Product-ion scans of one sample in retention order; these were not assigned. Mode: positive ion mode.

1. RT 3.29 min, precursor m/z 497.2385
453.2043; 120 / 374.2012; 124 / 318.1161; 115 / 279.1277; 111 / 261.1212; 302 / 253.1028; 126 / 230.1082; 128 / 230.0491; 113 / 212.0688; 122 / 202.0758; 183 / 144.1180; 139 / 136.0768; 226 / 117.0748; 213 / 116.0681; 999

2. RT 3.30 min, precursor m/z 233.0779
233.0741; 999 / 151.0732; 222

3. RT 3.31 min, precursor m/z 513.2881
456.2640; 30 / 455.2633; 55 / 427.2688; 76 / 373.1709; 49 / 355.1612; 33 / 342.1764; 98 / 246.1122; 158 / 245.1124; 999 / 217.1357; 81 / 200.1469; 38 / 199.1437; 253 / 171.1465; 224

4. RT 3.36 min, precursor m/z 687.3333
687.3327; 39 / 619.2656; 111 / 553.3298; 47 / 534.2214; 144 / 441.2524; 118 / 440.2483; 378 / 314.1468; 97 / 309.1457; 70 / 288.1171; 122 / 230.1590; 122 / 229.1544; 999 / 217.0811; 200 / 212.1033; 130 / 185.0900; 51

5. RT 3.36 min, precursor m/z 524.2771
449.2242; 278 / 425.7129; 525 / 425.2236; 573 / 424.4740; 243 / 399.0764; 230 / 376.6814; 261 / 300.1930; 252 / 248.0890; 248 / 245.1058; 421 / 213.1138; 226 / 205.0655; 230 / 199.1490; 917 / 171.1502; 999 / 141.1041; 243

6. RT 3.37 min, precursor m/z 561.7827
561.7845; 246 / 430.7112; 659 / 411.1999; 235 / 361.1947; 308 / 359.2028; 395 / 263.1371; 999 / 245.1277; 337 / 235.1439; 742 / 231.1198; 232 / 230.1103; 677 / 228.9120; 246 / 226.1640; 239 / 195.1070; 232 / 137.0780; 232

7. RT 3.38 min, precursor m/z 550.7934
507.2589; 66 / 365.2159; 98 / 337.2322; 106 / 264.1419; 46 / 263.1364; 153 / 252.1296; 52 / 235.1426; 92 / 232.1198; 48 / 231.1181; 155 / 230.1121; 999 / 217.1310; 69 / 183.1506; 57 / 136.0774; 56 / 116.0699; 58

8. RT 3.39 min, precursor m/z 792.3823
790.4156; 999 / 570.2919; 209 / 548.2679; 726 / 383.2276; 238 / 369.6534; 205 / 326.1729; 491 / 322.1754; 231 / 302.1441; 202 / 298.1600; 414 / 245.1353; 238 / 245.1173; 427 / 229.1561; 522 / 227.1042; 632 / 217.1339; 394

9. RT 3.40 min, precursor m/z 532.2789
532.2825; 131 / 444.2436; 95 / 444.2212; 85 / 443.2386; 446 / 347.1498; 86 / 331.1494; 80 / 330.1460; 999 / 303.1806; 73 / 303.1570; 71 / 302.1557; 370 / 258.9546; 91 / 238.1400; 111 / 203.1389; 287 / 87.0996; 67

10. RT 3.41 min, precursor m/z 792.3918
792.3886; 999 / 790.4090; 693 / 548.2666; 244 / 473.2346; 213 / 383.2296; 435 / 326.1662; 550 / 262.1220; 160 / 261.1231; 229 / 245.1229; 294 / 230.1669; 167 / 229.1538; 632 / 227.1005; 623 / 217.1253; 208 / 199.1081; 152

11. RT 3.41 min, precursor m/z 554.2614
554.2634; 999 / 512.2733; 96 / 483.2207; 108 / 461.2768; 96 / 399.1620; 90 / 370.1438; 108 / 249.1262; 88 / 240.1679; 135 / 230.1072; 139 / 213.0858; 90 / 201.1376; 73 / 185.0895; 95 / 170.1294; 83 / 120.0857; 136

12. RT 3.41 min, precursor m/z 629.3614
629.3680; 999 / 592.2164; 173 / 585.3463; 155 / 431.2133; 256 / 328.2071; 452 / 318.1134; 170 / 265.1503; 158 / 246.1382; 190 / 245.1328; 179 / 244.1346; 173 / 229.1516; 248 / 217.1299; 297 / 211.1454; 150 / 183.1527; 510

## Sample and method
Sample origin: Staphylococcus aureus
Acquired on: maXis
Material: bacterial isolate extract
Clinical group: atopic dermatitis
Extract: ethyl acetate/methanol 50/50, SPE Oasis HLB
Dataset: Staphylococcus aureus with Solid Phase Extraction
